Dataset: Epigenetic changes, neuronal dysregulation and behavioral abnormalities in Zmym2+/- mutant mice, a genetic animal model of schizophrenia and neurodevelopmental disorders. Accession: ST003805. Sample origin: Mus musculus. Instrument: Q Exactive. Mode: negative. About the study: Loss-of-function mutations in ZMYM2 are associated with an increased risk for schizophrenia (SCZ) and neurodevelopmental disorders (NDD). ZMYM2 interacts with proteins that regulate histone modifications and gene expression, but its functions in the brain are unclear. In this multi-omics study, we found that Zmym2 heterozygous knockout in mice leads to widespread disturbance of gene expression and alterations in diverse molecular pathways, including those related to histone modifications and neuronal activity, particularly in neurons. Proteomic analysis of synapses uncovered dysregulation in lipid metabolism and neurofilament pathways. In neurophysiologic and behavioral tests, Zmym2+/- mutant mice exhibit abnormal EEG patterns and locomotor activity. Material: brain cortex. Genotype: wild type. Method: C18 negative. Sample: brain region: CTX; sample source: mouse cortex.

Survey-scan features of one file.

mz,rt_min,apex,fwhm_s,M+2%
129.976,7.09,4.8e5,1,-
122.976,7.12,9.5e5,26,-
405.010,7.12,7.0e5,69,-
88.988,7.12,6.2e5,1,-
129.976,7.12,5.4e5,5,-
87.925,7.12,4.7e5,6,-
117.019,7.12,3.8e5,1,-
215.129,7.12,2.9e5,31,-
146.962,7.15,3.3e5,3,-
117.019,7.16,4.1e5,10,-
88.988,7.18,6.2e5,4,-
146.962,7.18,3.5e5,1,-
96.969,7.19,2.5e5,2,-
87.925,7.19,4.6e5,2,-
109.004,7.20,1.1e6,6,-
122.976,7.20,9.1e5,5,-
140.986,7.20,6.2e5,4,-
129.976,7.20,5.8e5,2,-
88.988,7.20,6.6e5,1,-
146.962,7.20,3.6e5,3,-
140.986,7.24,7.1e5,5,-
129.976,7.24,5.5e5,3,-
172.991,7.24,2.1e6,53,-
109.004,7.24,1.1e6,2,-
122.976,7.24,9.3e5,6,-
98.956,7.24,6.2e5,11,-
88.988,7.25,6.2e5,1,-
109.004,7.28,1.1e6,4,-
88.988,7.28,6.5e5,4,-
129.976,7.28,5.4e5,5,-
87.925,7.29,4.6e5,8,-
96.969,7.29,3.3e5,2,-
117.019,7.31,3.8e5,2,-
109.004,7.34,1.0e6,2,-
88.988,7.34,6.4e5,3,-
98.956,7.34,6.1e5,3,-
265.071,7.34,4.6e5,44,-
187.905,7.34,4.4e5,557,-
96.969,7.35,3.0e5,5,-
140.986,7.36,6.5e5,7,-
117.019,7.36,3.7e5,3,-
109.004,7.37,1.1e6,2,-
146.962,7.37,3.4e5,3,-
88.988,7.38,6.2e5,1,-
87.925,7.38,5.0e5,20,-
109.004,7.41,1.0e6,1,-
122.976,7.41,9.1e5,13,-
146.962,7.41,3.9e5,3,-
109.004,7.44,1.2e6,6,-
88.988,7.44,6.6e5,2,-
140.986,7.44,6.3e5,5,-
129.976,7.44,5.7e5,7,-
117.019,7.44,3.9e5,4,-
242.176,7.44,1.3e6,19,-
88.988,7.48,5.9e5,3,-
117.019,7.49,3.5e5,2,-
146.962,7.50,3.2e5,3,-
146.962,7.52,3.5e5,2,-
129.976,7.52,5.5e5,5,-
117.019,7.52,3.7e5,4,-
88.988,7.54,6.2e5,3,-
89.024,7.55,9.2e5,7,-
88.988,7.56,5.5e5,1,-
109.004,7.56,1.1e6,3,-
122.976,7.57,9.0e5,8,-
129.976,7.57,5.5e5,5,-
146.962,7.57,3.8e5,2,-
140.986,7.57,6.2e5,6,-
146.962,7.60,3.2e5,2,-
109.004,7.61,1.0e6,1,-
89.024,7.62,8.7e5,2,-
109.004,7.63,1.1e6,1,-
146.962,7.63,3.6e5,2,-
89.024,7.64,8.8e5,5,-
109.004,7.67,1.1e6,2,-
140.986,7.67,6.1e5,4,-
88.988,7.67,5.7e5,2,-
146.962,7.67,3.4e5,4,-
109.004,7.69,1.3e6,6,-
140.986,7.69,6.1e5,2,-
129.976,7.71,5.4e5,4,-
118.918,7.71,3.3e5,77,-
122.976,7.75,9.5e5,9,-
88.988,7.75,6.1e5,6,-
129.976,7.75,5.8e5,4,-
96.969,7.77,2.7e5,2,-
109.004,7.79,1.2e6,3,-
89.024,7.79,9.3e5,21,-
140.986,7.79,6.0e5,5,-
98.956,7.79,5.8e5,22,-
117.019,7.79,3.8e5,3,-
129.976,7.80,5.3e5,2,-
146.962,7.80,3.1e5,3,-
353.233,7.80,2.7e5,14,-
140.986,7.82,5.5e5,2,-
129.976,7.85,5.4e5,2,-
146.963,7.85,3.0e5,5,-
122.976,7.86,9.1e5,2,-
117.019,7.86,3.8e5,3,-
140.986,7.87,5.9e5,3,-
109.004,7.89,1.4e6,5,-
122.976,7.89,9.2e5,1,-
129.976,7.89,6.3e5,10,-
87.925,7.89,4.7e5,21,-
118.918,7.91,4.0e5,12,-
117.019,7.91,4.0e5,4,-
109.004,7.94,1.3e6,2,-
140.986,7.94,5.9e5,2,-
88.988,7.94,5.3e5,5,-
117.019,7.94,3.9e5,10,-
229.144,7.94,4.1e5,19,-
109.004,7.96,1.3e6,3,-
140.986,7.96,5.2e5,1,-
140.986,7.99,5.3e5,2,-
118.918,8.00,3.5e5,2,-
146.962,8.00,2.9e5,1,-
88.988,8.05,5.8e5,5,-
140.986,8.05,5.5e5,2,-
87.925,8.05,4.5e5,18,-
89.024,8.06,8.8e5,4,-
146.962,8.06,3.3e5,5,-
122.976,8.08,9.3e5,21,-
140.986,8.08,5.7e5,3,-
129.976,8.10,6.0e5,5,-
146.962,8.10,3.7e5,3,-
188.912,8.10,2.6e5,569,-
109.004,8.11,1.4e6,6,-
150.963,8.11,3.4e5,336,-
88.988,8.13,5.4e5,5,-
96.969,8.14,3.4e5,19,-
109.004,8.15,1.4e6,4,-
140.986,8.15,5.4e5,2,-
118.918,8.15,3.9e5,8,-
117.019,8.15,3.7e5,4,-
140.986,8.17,5.2e5,2,-
146.962,8.17,3.3e5,5,-
129.976,8.17,5.5e5,5,-
333.207,8.17,2.3e5,16,-
351.217,8.19,4.7e5,17,-
96.969,8.20,2.9e5,2,-
98.956,8.21,5.2e5,3,-
129.976,8.21,5.3e5,1,-
89.024,8.22,9.0e5,11,-
98.956,8.24,5.2e5,1,-
146.962,8.24,3.2e5,2,-
129.976,8.26,5.4e5,2,-
215.165,8.29,4.1e5,19,-
172.991,8.29,2.1e6,252,-
140.986,8.29,5.7e5,13,-
129.976,8.29,5.6e5,3,-
117.019,8.29,3.9e5,8,-
146.962,8.29,3.2e5,2,-
122.976,8.30,9.5e5,5,-
89.024,8.32,8.4e5,4,-
109.004,8.34,1.5e6,14,-
88.988,8.34,5.5e5,8,-
129.976,8.34,5.4e5,1,-
365.233,8.34,8.9e5,16,-
146.962,8.34,3.2e5,4,-
129.976,8.36,5.5e5,9,-
98.956,8.36,5.2e5,17,-
88.988,8.39,5.1e5,2,-
118.918,8.39,4.4e5,20,-
146.962,8.39,3.1e5,2,-
88.988,8.44,5.2e5,8,-
146.963,8.44,2.9e5,3,-
140.986,8.46,5.8e5,4,-
117.019,8.46,3.9e5,21,-
367.248,8.47,1.2e6,17,-
385.093,8.47,7.8e5,19,-
146.963,8.47,3.3e5,4,-
122.976,8.47,9.0e5,10,-
140.986,8.47,5.7e5,5,-
368.252,8.49,2.9e5,16,-
129.976,8.53,5.5e5,3,-
109.004,8.53,1.6e6,7,-
146.962,8.53,3.6e5,3,-
122.976,8.56,8.9e5,4,-
146.962,8.57,3.3e5,2,-
129.976,8.59,5.0e5,2,-
109.004,8.61,1.6e6,7,-
89.024,8.61,8.3e5,13,-
98.956,8.61,5.2e5,137,-
88.988,8.61,5.1e5,13,-
122.976,8.63,9.2e5,4,-
140.986,8.63,5.6e5,8,-
129.976,8.64,5.7e5,3,-
87.925,8.64,4.3e5,55,-
96.969,8.66,3.3e5,6,-
122.976,8.67,8.6e5,1,-
315.181,8.67,4.0e5,19,-
129.976,8.68,5.4e5,3,-
225.926,8.68,2.4e5,518,-
89.024,8.69,8.3e5,3,-
118.918,8.69,4.8e5,13,-
122.976,8.70,9.0e5,4,-
146.963,8.72,3.4e5,3,-
109.004,8.73,1.6e6,1,-
89.024,8.73,8.2e5,2,-
89.024,8.75,8.0e5,2,-
243.160,8.75,6.8e5,18,-
109.004,8.76,1.5e6,3,-
140.986,8.76,5.1e5,4,-
129.976,8.78,5.8e5,3,-
89.024,8.82,8.2e5,3,-
129.976,8.82,5.6e5,1,-
146.963,8.82,2.9e5,5,-
109.004,8.84,1.7e6,3,-
122.976,8.84,9.3e5,13,-
89.024,8.84,8.4e5,3,-
88.988,8.84,4.5e5,6,-
117.019,8.84,3.7e5,9,-
118.918,8.84,4.8e5,10,-
129.976,8.85,5.7e5,9,-
214.071,8.85,2.3e5,677,-
109.004,8.86,1.7e6,4,-
281.143,8.86,5.4e5,31,-
96.969,8.88,3.2e5,2,-
117.019,8.90,3.8e5,4,-
146.963,8.92,3.0e5,3,-
109.004,8.92,1.6e6,1,-
109.004,8.94,1.7e6,2,-
88.988,8.94,4.0e5,3,-
117.019,8.96,3.5e5,1,-
88.988,8.99,4.1e5,2,-
117.019,9.00,3.4e5,2,-
129.976,9.01,5.3e5,3,-
146.963,9.01,2.7e5,3,-
109.004,9.05,2.0e6,11,-
122.976,9.05,9.3e5,14,-
89.024,9.05,8.5e5,13,-
129.976,9.05,6.4e5,2,-
88.988,9.05,4.9e5,11,-
117.019,9.05,3.8e5,3,-
129.976,9.08,5.2e5,3,-
117.019,9.08,3.5e5,4,-
96.969,9.08,3.0e5,2,-
140.986,9.11,4.7e5,3,-
96.969,9.11,3.0e5,3,-
117.019,9.15,3.5e5,3,-
325.202,9.15,2.6e5,20,-
89.024,9.17,7.4e5,3,-
129.976,9.18,5.3e5,5,-
122.976,9.21,9.4e5,9,-
109.004,9.23,1.9e6,7,-
150.998,9.23,3.0e5,125,-
458.153,9.25,3.6e5,21,-
129.976,9.26,5.5e5,5,-
89.024,9.27,8.1e5,10,-
140.986,9.28,5.0e5,10,-
87.925,9.28,3.6e5,31,-
457.150,9.29,1.3e6,21,-
129.976,9.30,5.6e5,3,-
96.969,9.32,3.5e5,5,-
146.963,9.34,2.8e5,5,-
117.019,9.35,3.6e5,2,-
293.176,9.35,7.5e5,15,-
117.019,9.36,3.8e5,3,-
122.976,9.38,9.3e5,6,-
129.976,9.38,5.5e5,5,-
140.986,9.38,5.0e5,5,-
96.969,9.41,3.1e5,2,-
89.024,9.42,8.1e5,5,-
129.976,9.43,6.1e5,10,-
117.019,9.43,4.0e5,10,-
96.969,9.43,2.8e5,1,-
257.176,9.44,4.2e5,16,-
89.024,9.44,7.4e5,1,-
89.024,9.48,7.4e5,3,-
150.998,9.48,3.0e5,7,-
122.976,9.51,8.7e5,3,-
89.024,9.53,7.3e5,2,-
122.976,9.57,8.5e5,2,-
129.976,9.58,5.7e5,9,-
89.024,9.59,7.5e5,6,-
117.019,9.59,3.4e5,1,-
309.170,9.61,6.4e5,21,-
117.019,9.61,3.7e5,10,-
299.186,9.63,2.3e5,30,-
89.024,9.65,7.5e5,6,-
88.988,9.71,3.8e5,91,-
129.976,9.73,5.7e5,2,-
347.222,9.73,7.8e5,15,-
89.024,9.75,7.3e5,4,-
140.986,9.78,4.7e5,6,-
122.000,9.78,4.1e5,89,5
122.976,9.81,9.4e5,18,-
243.196,9.84,4.7e5,23,-
195.139,9.85,3.0e5,14,-
239.129,9.85,3.0e5,16,-
87.925,9.86,3.1e5,58,-
117.019,9.93,4.0e5,21,-
343.212,9.93,2.7e5,25,-
122.976,9.96,9.4e5,6,-
89.024,9.96,7.5e5,12,-
129.976,9.96,6.0e5,15,-
140.986,9.96,4.7e5,14,-
129.976,10.02,5.8e5,5,-
188.971,10.04,7.3e5,329,-
89.024,10.04,7.1e5,1,-
150.970,10.04,2.2e5,198,-
112.986,10.06,1.3e6,615,-
194.082,10.06,8.7e5,15,-
89.024,10.06,7.0e5,2,-
140.986,10.06,4.5e5,7,-
122.000,10.06,4.3e5,17,-
281.143,10.06,3.6e5,12,-
129.976,10.09,5.7e5,2,-
122.976,10.12,9.3e5,40,-
146.962,10.12,2.5e5,1,-
271.191,10.12,3.7e5,18,-
117.019,10.13,3.4e5,3,-
129.976,10.15,5.4e5,3,-
129.976,10.18,5.5e5,2,-
140.986,10.19,3.9e5,4,-
122.000,10.20,4.1e5,10,-
129.976,10.21,5.6e5,1,-
140.986,10.21,4.3e5,3,-
129.976,10.23,6.1e5,3,-
202.941,10.23,4.0e5,364,-
89.024,10.24,7.4e5,22,-
117.019,10.27,3.9e5,11,-
106.041,10.28,3.6e5,1,-
140.986,10.30,4.0e5,4,-
266.103,10.30,2.8e5,14,-
140.986,10.33,3.8e5,2,-
129.976,10.33,5.6e5,4,-
117.019,10.37,3.3e5,2,-
129.976,10.39,5.3e5,2,-
140.986,10.40,3.9e5,2,-
140.986,10.42,3.9e5,3,-
122.000,10.43,4.4e5,5,-
89.024,10.52,6.4e5,2,-
140.986,10.52,3.5e5,2,-
140.986,10.55,3.9e5,3,-
129.976,10.56,5.4e5,10,-
89.024,10.57,6.6e5,4,-
117.019,10.58,3.5e5,15,-
279.196,10.58,4.3e5,14,-
538.314,10.64,6.0e5,25,-
122.000,10.65,4.6e5,7,-
89.024,10.65,6.6e5,4,-
129.976,10.65,5.4e5,3,-
140.986,10.65,3.9e5,3,-
89.024,10.67,6.6e5,2,-
281.143,10.69,3.1e5,16,-
89.024,10.70,6.2e5,2,-
140.986,10.70,3.6e5,2,-
129.976,10.73,5.5e5,6,-
122.000,10.76,4.4e5,2,-
89.024,10.78,6.4e5,4,-
140.986,10.78,3.7e5,5,-
122.000,10.78,4.3e5,2,-
285.207,10.78,3.4e5,20,-
122.000,10.81,4.5e5,2,-
140.986,10.81,3.7e5,6,-
89.024,10.85,6.2e5,5,-
129.976,10.85,5.2e5,4,-
122.000,10.86,4.5e5,3,-
122.976,10.89,8.7e5,6,-
315.254,10.90,3.7e5,24,-
140.986,10.91,3.7e5,3,-
277.180,10.92,4.9e5,14,-
117.019,10.92,3.5e5,19,-
129.976,11.00,5.0e5,4,-
122.976,11.00,9.0e5,3,-
89.024,11.00,6.4e5,9,-
122.976,11.04,9.3e5,2,-
118.918,11.04,8.9e5,238,-
106.005,11.04,3.8e5,104,-
476.277,11.04,2.4e5,18,-
622.244,11.04,2.3e5,17,-
592.264,11.05,7.9e5,17,-
129.976,11.05,5.2e5,9,-
140.986,11.05,3.6e5,8,-
122.000,11.05,5.5e5,10,-
568.265,11.06,3.9e5,19,-
502.283,11.07,3.5e5,16,-
609.255,11.07,3.4e5,17,-
593.268,11.07,2.7e5,17,-
612.329,11.08,2.2e6,18,-
501.281,11.08,1.8e6,18,-
564.330,11.08,4.8e5,18,-
629.320,11.08,2.6e5,18,-
589.333,11.12,1.0e6,17,-
613.333,11.12,7.7e5,17,-
122.000,11.12,5.2e5,6,-
605.320,11.12,3.9e5,16,-
140.986,11.12,3.6e5,6,-
318.904,11.14,3.7e5,15,-
656.317,11.14,2.2e5,18,-
428.873,11.15,5.2e5,15,-
476.875,11.15,3.6e5,15,-
426.876,11.15,2.6e5,15,-
472.881,11.15,2.3e5,15,-
316.907,11.16,2.9e5,14,-
474.878,11.17,4.5e5,15,-
430.870,11.17,4.2e5,14,-
129.976,11.20,5.3e5,4,-
89.024,11.21,5.9e5,3,-
